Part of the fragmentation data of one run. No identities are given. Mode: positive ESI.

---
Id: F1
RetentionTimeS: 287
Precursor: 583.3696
mz_values: [583.3661, 415.1768, 401.1950, 368.3536, 277.1797, 343.1549, 416.1773]
intensity_values: [1000, 27, 13, 13, 10, 8, 7]

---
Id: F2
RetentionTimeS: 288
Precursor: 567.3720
mz_values: [277.1776, 327.1603, 278.1801, 567.3701, 279.1925, 328.1628, 329.1680, 313.1834, 564.3752]
intensity_values: [1000, 495, 182, 152, 138, 110, 103, 57, 56]

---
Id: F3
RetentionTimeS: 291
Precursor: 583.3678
mz_values: [583.3648, 277.1739, 401.1943, 415.1707, 343.1556, 581.3548, 368.3575, 329.1721]
intensity_values: [1000, 21, 16, 16, 9, 7, 6, 5]

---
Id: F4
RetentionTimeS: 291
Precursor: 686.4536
mz_values: [686.4520, 684.4457]
intensity_values: [1000, 25]

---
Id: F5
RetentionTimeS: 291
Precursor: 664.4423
mz_values: [664.4377, 664.9399, 663.4458]
intensity_values: [1000, 678, 26]

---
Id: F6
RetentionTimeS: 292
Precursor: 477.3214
mz_values: [477.3168, 365.1938, 417.2985, 366.1938, 418.2924, 475.3111]
intensity_values: [1000, 171, 70, 43, 40, 38]

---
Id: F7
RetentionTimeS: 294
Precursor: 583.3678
mz_values: [583.3657, 401.1963, 415.1758, 277.1789, 343.1543, 581.3655]
intensity_values: [1000, 35, 15, 10, 7, 6]

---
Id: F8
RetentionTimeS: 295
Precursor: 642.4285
mz_values: [642.4241, 477.3159]
intensity_values: [1000, 27]

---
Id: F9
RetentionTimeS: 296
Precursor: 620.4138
mz_values: [620.4097, 620.9130, 619.4103]
intensity_values: [1000, 704, 18]

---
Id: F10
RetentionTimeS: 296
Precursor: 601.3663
mz_values: [598.9005, 598.3995, 599.4009, 471.2315]
intensity_values: [1000, 924, 385, 40]

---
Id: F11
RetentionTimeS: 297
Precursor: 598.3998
mz_values: [598.3995, 471.2360, 382.3736, 325.3039, 596.4789]
intensity_values: [1000, 23, 17, 17, 11]

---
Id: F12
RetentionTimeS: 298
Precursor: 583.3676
mz_values: [583.3647, 401.1964, 402.1945, 368.3515, 403.1895, 415.1691, 581.3667]
intensity_values: [1000, 168, 22, 17, 10, 10, 7]

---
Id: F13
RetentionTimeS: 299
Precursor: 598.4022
mz_values: [598.4000, 471.2372]
intensity_values: [1000, 48]

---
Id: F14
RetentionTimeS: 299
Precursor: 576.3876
mz_values: [576.3820, 573.4015, 574.3726]
intensity_values: [1000, 44, 11]

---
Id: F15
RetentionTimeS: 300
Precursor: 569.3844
mz_values: [277.1773, 327.1629, 278.1802, 313.1830, 567.3666, 279.1872, 328.1689, 569.3842]
intensity_values: [1000, 249, 149, 97, 86, 52, 48, 40]

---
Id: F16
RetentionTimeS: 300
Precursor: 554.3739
mz_values: [554.3700, 551.3249, 551.6220, 550.6271]
intensity_values: [1000, 26, 11, 10]

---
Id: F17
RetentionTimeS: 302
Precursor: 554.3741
mz_values: [554.3707, 551.3251, 551.6281]
intensity_values: [1000, 45, 18]

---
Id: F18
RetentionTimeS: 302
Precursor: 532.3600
mz_values: [532.3589, 532.8599, 531.3710]
intensity_values: [1000, 649, 20]

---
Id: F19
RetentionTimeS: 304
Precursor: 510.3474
mz_values: [510.3440, 507.3036, 508.3040]
intensity_values: [1000, 215, 64]

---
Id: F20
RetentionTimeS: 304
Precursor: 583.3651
mz_values: [583.3662, 401.1971, 402.2004, 403.1952]
intensity_values: [1000, 602, 125, 29]

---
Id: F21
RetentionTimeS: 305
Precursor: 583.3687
mz_values: [583.3642, 401.1968, 402.1993, 403.2015]
intensity_values: [1000, 533, 112, 27]

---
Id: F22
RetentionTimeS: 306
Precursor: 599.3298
mz_values: [599.3252, 457.2219, 458.2293, 597.3746]
intensity_values: [1000, 42, 14, 9]

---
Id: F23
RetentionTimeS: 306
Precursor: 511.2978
mz_values: [511.2932, 508.2991]
intensity_values: [1000, 20]

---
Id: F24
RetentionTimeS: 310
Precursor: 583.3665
mz_values: [583.3647, 401.1968, 402.1989, 580.3613, 415.1680, 581.3697]
intensity_values: [1000, 42, 24, 16, 11, 11]

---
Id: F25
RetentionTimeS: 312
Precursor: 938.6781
mz_values: [661.4052, 662.4089, 471.1043]
intensity_values: [1000, 968, 824]

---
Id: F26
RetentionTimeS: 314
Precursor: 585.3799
mz_values: [585.3779, 583.3617, 401.1962]
intensity_values: [1000, 318, 30]

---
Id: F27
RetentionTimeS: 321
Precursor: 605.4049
mz_values: [605.4041, 545.3828, 602.4414, 433.2560, 603.4246, 493.2812, 449.2249, 225.0753, 546.3913, 321.1279]
intensity_values: [1000, 135, 131, 87, 82, 79, 75, 71, 58, 41]

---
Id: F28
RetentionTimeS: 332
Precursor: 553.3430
mz_values: [497.2801, 498.2787, 441.2184, 550.6341, 499.2856, 551.3622]
intensity_values: [1000, 363, 115, 80, 56, 49]

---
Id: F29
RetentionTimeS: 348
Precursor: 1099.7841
mz_values: [553.3924, 313.1830, 554.3935, 314.1836, 555.3896, 569.3776]
intensity_values: [1000, 295, 257, 58, 58, 53]

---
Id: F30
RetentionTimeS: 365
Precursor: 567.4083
mz_values: [327.1969, 567.4057, 313.1823, 328.1995, 314.1807, 564.3785, 329.1961, 277.2122, 565.3910]
intensity_values: [1000, 873, 754, 189, 158, 106, 71, 65, 52]

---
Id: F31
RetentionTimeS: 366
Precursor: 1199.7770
mz_values: [1199.7714, 1197.7501, 1195.7347, 1196.7452]
intensity_values: [1000, 693, 51, 49]

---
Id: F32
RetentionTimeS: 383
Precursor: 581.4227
mz_values: [581.4208, 313.1829, 341.2133, 342.2174, 314.1861, 263.1985, 343.2180, 315.1807, 291.2265, 226.9484]
intensity_values: [1000, 889, 815, 217, 178, 86, 85, 76, 70, 53]

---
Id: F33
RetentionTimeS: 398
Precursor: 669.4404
mz_values: [669.4451, 226.9523]
intensity_values: [1000, 32]

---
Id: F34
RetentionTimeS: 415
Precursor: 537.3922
mz_values: [537.3942]
intensity_values: [1000]

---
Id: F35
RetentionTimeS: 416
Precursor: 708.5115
mz_values: [495.2653, 663.4573, 551.3265, 607.3909, 439.2017, 496.2680, 608.3959, 440.2066, 664.4589, 552.3290]
intensity_values: [1000, 626, 600, 564, 367, 362, 284, 253, 243, 209]

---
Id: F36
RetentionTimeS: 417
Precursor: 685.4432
mz_values: [685.4402]
intensity_values: [1000]

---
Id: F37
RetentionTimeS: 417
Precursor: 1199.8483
mz_values: [537.3989, 538.4011, 685.4389, 686.4404, 539.3981]
intensity_values: [1000, 323, 258, 114, 70]

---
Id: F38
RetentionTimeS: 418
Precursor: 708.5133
mz_values: [495.2654, 607.3936, 551.3278, 663.4539, 496.2684, 439.2035, 664.4571, 608.3947, 440.2077, 552.3305]
intensity_values: [1000, 630, 512, 484, 421, 404, 375, 279, 196, 157]

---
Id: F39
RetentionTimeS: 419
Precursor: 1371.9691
mz_values: [663.4554, 708.5127, 607.3929, 664.4568, 709.5142, 551.3260, 608.3936, 552.3297, 665.4601, 710.5161]
intensity_values: [1000, 773, 598, 500, 445, 287, 165, 150, 119, 104]

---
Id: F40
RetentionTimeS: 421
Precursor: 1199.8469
mz_values: [537.3948, 538.3975, 685.4374, 686.4406, 539.3959, 687.4507]
intensity_values: [1000, 271, 258, 114, 77, 42]

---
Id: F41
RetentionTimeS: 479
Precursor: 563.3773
mz_values: [563.3761, 226.9502]
intensity_values: [1000, 110]

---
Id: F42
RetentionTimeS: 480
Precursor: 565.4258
mz_values: [565.4244, 563.3749, 226.9527, 282.2762, 158.9607, 310.3066]
intensity_values: [1000, 307, 187, 40, 36, 33]

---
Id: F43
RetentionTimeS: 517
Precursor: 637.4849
mz_values: [637.4823, 397.2734, 313.1825, 398.2776, 314.1805, 226.9508, 347.2962, 315.1761, 263.1967, 399.2755]
intensity_values: [1000, 618, 610, 209, 162, 128, 61, 58, 49, 43]

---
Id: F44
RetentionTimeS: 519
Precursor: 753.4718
mz_values: [753.4629, 226.9522]
intensity_values: [1000, 38]

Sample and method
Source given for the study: Marine Actinomycetes
Acquired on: micrOTOF-Q II
Study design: Butanol extracts of small-scale cultures of marine actinomycete strains from a culture collection were profiled by LC-MS. Each run is a different strain, so the dataset is a survey of strain chemistry and not a designed comparison.
Preparation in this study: Small-scale cultures in ISP2 medium extracted with butanol; analysed by LC-MS on a micrOTOF-Q II.
Material: culture extract
Medium: ISP2
Extract: butanol
Strain: cnb063
Data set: 1000Actinomycetes-Butanol
